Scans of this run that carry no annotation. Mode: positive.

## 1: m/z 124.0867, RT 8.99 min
123.0946, 0.133
124.0276, 0.063
124.0863, 1.000

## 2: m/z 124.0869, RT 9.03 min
83.0550, 0.030
124.0879, 1.000

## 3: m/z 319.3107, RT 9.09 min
212.8501, 0.019
253.9120, 0.065
290.2819, 0.045
304.2868, 0.045
319.3102, 1.000

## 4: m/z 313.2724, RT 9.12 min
109.1025, 0.742
179.0843, 0.613
221.2312, 0.694
245.1423, 0.629
257.2640, 1.000
270.2994, 0.194
275.2679, 0.855
298.0405, 0.274
299.2596, 0.500

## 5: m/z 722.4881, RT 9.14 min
190.8816, 0.066
192.8973, 0.058
245.8241, 0.052
251.0497, 0.078
307.1147, 0.059
327.0786, 0.071
383.0977, 0.051
383.1440, 0.102
383.3771, 0.068
384.1449, 0.049
439.2053, 0.196
440.2077, 0.078
441.1925, 0.051
495.2711, 0.358
496.2665, 0.127
551.2610, 0.054
551.3350, 0.186
551.5164, 0.048
552.3157, 0.076
552.5215, 0.089
607.1049, 0.082
607.3998, 0.191
663.4504, 1.000
664.2880, 0.053
664.3631, 0.061
664.4659, 0.392
665.4566, 0.200
720.5642, 0.048

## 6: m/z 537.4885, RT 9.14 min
109.1008, 0.112
165.1666, 0.118
201.1848, 0.201
282.2721, 0.270
297.0050, 0.118
306.8856, 0.069
421.2177, 0.148
422.2368, 0.105
506.4959, 0.211
534.6213, 0.151
537.4959, 1.000

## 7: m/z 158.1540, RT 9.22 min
158.0968, 0.134
158.1548, 1.000
158.3202, 0.023

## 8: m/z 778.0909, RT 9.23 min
115.0556, 0.190
118.1177, 0.250
175.1270, 0.187
175.9926, 0.209
228.9016, 0.276
244.9260, 0.190
256.9664, 0.179
287.0040, 0.194
297.0778, 0.198
355.0745, 0.187
357.9645, 0.220
359.0362, 0.183
361.0240, 0.258
409.9498, 0.213
429.9536, 0.228
449.7192, 0.175
541.9562, 0.198
557.0984, 0.205
561.9567, 0.284
611.2957, 0.243
675.9006, 0.228
693.9930, 1.000
694.9185, 0.224
694.9946, 0.328
717.3766, 0.190
736.0054, 0.205
736.0553, 0.205
776.5430, 0.243

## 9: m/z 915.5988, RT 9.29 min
153.1019, 0.023
259.1621, 0.025
299.2515, 0.079
300.2291, 0.021
300.2625, 0.096
327.2857, 0.067
328.2876, 0.099
329.2987, 0.030
347.0913, 0.038
405.1340, 0.071
552.4309, 0.020
552.5074, 0.088
553.5100, 0.046
570.5125, 0.032
571.5011, 0.042
645.2589, 0.022
645.3430, 0.183
646.3570, 0.092
647.3403, 0.026
673.3059, 0.037
673.3400, 0.045
673.3871, 0.104
674.3751, 0.059
754.5532, 0.021
911.6120, 0.024
911.6558, 0.025
912.6456, 0.042
915.5966, 1.000

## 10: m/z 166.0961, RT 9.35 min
120.0826, 0.216
166.0923, 1.000

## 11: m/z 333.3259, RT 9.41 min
318.3043, 0.025
333.3264, 1.000

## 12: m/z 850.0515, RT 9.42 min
236.9577, 0.168
247.9030, 0.062
247.9326, 0.061
250.9028, 0.122
319.9224, 0.096
355.0738, 0.110
359.9419, 0.096
368.9834, 0.062
373.0742, 0.068
411.9485, 0.062
434.9132, 0.065
436.9569, 0.064
445.0952, 0.069
447.1097, 0.132
523.9528, 0.088
543.9642, 0.096
545.9702, 0.077
563.9592, 0.075
583.9628, 0.113
655.9841, 0.085
675.9443, 0.130
675.9890, 0.104
693.9945, 0.083
807.8954, 0.234
807.9984, 1.000
808.9973, 0.213
809.0229, 0.266
850.0425, 0.668

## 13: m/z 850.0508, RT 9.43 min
117.0958, 0.057
212.1117, 0.064
228.8513, 0.057
339.9228, 0.049
348.9694, 0.065
355.0393, 0.062
359.0290, 0.081
359.9334, 0.085
359.9716, 0.054
371.0805, 0.080
372.1020, 0.063
407.7278, 0.051
431.9472, 0.069
439.0747, 0.065
474.1703, 0.052
523.9501, 0.068
543.9475, 0.098
563.5682, 0.067
563.9763, 0.069
564.9666, 0.058
652.9572, 0.056
655.9789, 0.088
675.9801, 0.163
695.9431, 0.084
805.3777, 0.063
808.0004, 1.000
809.0020, 0.189
850.0610, 0.176

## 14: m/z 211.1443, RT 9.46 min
93.0679, 0.819
98.0559, 1.000
183.1504, 0.514

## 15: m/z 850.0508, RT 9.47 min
115.0719, 0.075
245.9300, 0.069
266.9220, 0.073
267.0085, 0.114
291.2111, 0.075
297.0829, 0.079
299.9305, 0.109
329.9715, 0.069
341.0326, 0.083
358.8962, 0.079
359.9457, 0.084
373.0910, 0.090
412.9562, 0.092
429.0839, 0.067
445.0638, 0.065
445.1234, 0.135
446.0509, 0.067
521.0049, 0.085
563.9820, 0.075
672.3672, 0.072
675.9818, 0.230
807.8452, 0.072
807.9195, 0.210
808.0040, 1.000
808.9812, 0.154
809.0184, 0.141
810.0221, 0.068
850.0450, 0.303

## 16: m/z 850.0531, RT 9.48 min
223.0620, 0.311
225.0404, 0.128
239.0712, 0.093
282.0426, 0.118
285.0081, 0.329
286.0109, 0.172
297.0827, 0.146
298.0752, 0.099
299.0615, 0.313
300.0591, 0.150
355.0556, 0.177
355.0772, 0.253
356.0769, 0.369
359.0158, 0.153
371.0988, 0.892
372.1000, 0.160
373.0910, 0.294
429.0932, 0.094
445.1141, 0.378
446.1311, 0.201
503.1108, 0.103
563.9694, 0.149
675.9866, 0.159
807.8441, 0.102
807.9177, 0.230
807.9978, 1.000
809.0065, 0.159
850.0486, 0.586

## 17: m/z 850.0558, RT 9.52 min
223.0669, 0.224
225.0419, 0.124
225.0734, 0.087
239.9687, 0.083
265.0109, 0.099
284.9958, 0.176
286.0079, 0.098
299.0656, 0.328
300.0540, 0.110
319.9366, 0.107
355.0626, 0.278
356.0663, 0.228
357.0574, 0.168
359.0349, 0.262
371.1021, 0.674
372.1040, 0.382
429.0956, 0.223
445.1183, 0.415
446.1100, 0.134
503.1085, 0.110
563.9724, 0.173
577.1331, 0.093
577.1595, 0.082
675.9962, 0.169
807.9073, 0.200
808.0049, 1.000
809.0090, 0.135
850.0566, 0.513

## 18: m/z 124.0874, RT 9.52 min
123.0934, 0.236
124.0414, 0.101
124.0884, 1.000
124.3169, 0.026

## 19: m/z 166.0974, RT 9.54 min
120.0820, 0.252
166.0998, 1.000

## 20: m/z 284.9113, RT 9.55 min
86.0329, 0.169
171.1241, 0.154
197.1208, 0.189
220.8645, 0.119
233.8975, 0.122
243.8852, 0.169
253.8932, 0.105
256.9647, 0.099
261.8945, 1.000
262.8883, 0.137
263.9003, 0.076
267.2321, 0.163
267.8854, 0.102
279.9044, 0.480
283.0169, 0.099
283.1848, 0.087
283.2953, 0.157

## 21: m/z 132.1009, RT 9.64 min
86.0905, 0.358
113.5565, 0.138
132.1041, 1.000

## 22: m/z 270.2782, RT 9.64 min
208.0230, 0.078
211.0405, 0.108
224.1246, 0.216
270.2776, 1.000

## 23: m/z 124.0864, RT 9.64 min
123.0915, 0.111
124.0622, 0.118
124.0865, 1.000
124.2930, 0.022

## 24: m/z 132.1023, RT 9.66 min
86.0958, 0.273
132.1047, 1.000

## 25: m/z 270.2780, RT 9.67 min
154.0439, 0.115
158.1447, 0.130
167.1064, 0.110
169.0486, 0.092
209.0841, 0.102
211.1485, 0.115
251.1475, 0.095
252.1734, 0.112
253.2563, 0.040
270.2752, 1.000

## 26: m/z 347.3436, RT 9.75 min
115.0543, 0.060
247.8815, 0.054
306.8232, 0.072
324.0458, 0.089
332.9922, 0.041
345.1776, 0.072
345.2382, 0.033
345.3219, 0.085
347.3410, 1.000

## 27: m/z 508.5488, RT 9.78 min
153.0933, 0.297
254.2491, 0.442
256.2615, 1.000
257.2538, 0.674
259.1967, 0.192
282.2873, 0.395
327.1968, 0.238
335.8198, 0.337
340.3609, 0.413
437.3393, 0.122
447.3994, 0.122
490.5021, 0.128
504.4001, 0.151
506.5973, 0.326

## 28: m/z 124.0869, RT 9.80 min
123.9652, 0.178
124.0883, 1.000
124.2042, 0.027
124.2506, 0.045

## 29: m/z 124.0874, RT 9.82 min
84.0591, 0.035
124.0869, 1.000

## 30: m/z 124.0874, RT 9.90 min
123.0969, 0.105
124.0874, 1.000
124.2699, 0.020

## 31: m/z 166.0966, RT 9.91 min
80.9481, 0.067
120.0830, 0.154
121.0873, 0.128
124.0867, 0.484
148.0847, 0.104
166.1006, 1.000

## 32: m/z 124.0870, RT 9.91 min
115.9635, 0.024
124.0864, 1.000

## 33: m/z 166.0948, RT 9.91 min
120.0801, 0.232
124.0684, 0.087
124.0859, 0.255
137.1112, 0.042
166.0976, 1.000

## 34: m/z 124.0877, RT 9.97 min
90.9491, 0.099
97.9486, 0.082
98.9621, 0.099
113.9663, 0.501
115.9653, 0.813
116.9741, 0.289
120.9697, 0.066
124.0896, 1.000

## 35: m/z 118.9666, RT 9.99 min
89.9392, 0.771
101.9521, 1.000
107.9534, 0.625
112.9582, 0.895

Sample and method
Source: Staphylococcus cohnii
MS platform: maXis
Preparation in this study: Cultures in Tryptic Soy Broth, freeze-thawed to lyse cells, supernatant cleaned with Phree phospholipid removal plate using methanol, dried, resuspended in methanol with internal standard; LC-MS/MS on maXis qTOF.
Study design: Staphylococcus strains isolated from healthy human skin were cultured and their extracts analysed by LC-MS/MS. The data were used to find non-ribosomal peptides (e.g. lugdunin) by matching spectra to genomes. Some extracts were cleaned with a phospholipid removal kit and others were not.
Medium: Tryptic Soy Broth
Setting: healthy human skin isolate
Material: bacterial culture supernatant extract
Extract: methanol
Study: Staphylococcus healthy skin isolates
Accession: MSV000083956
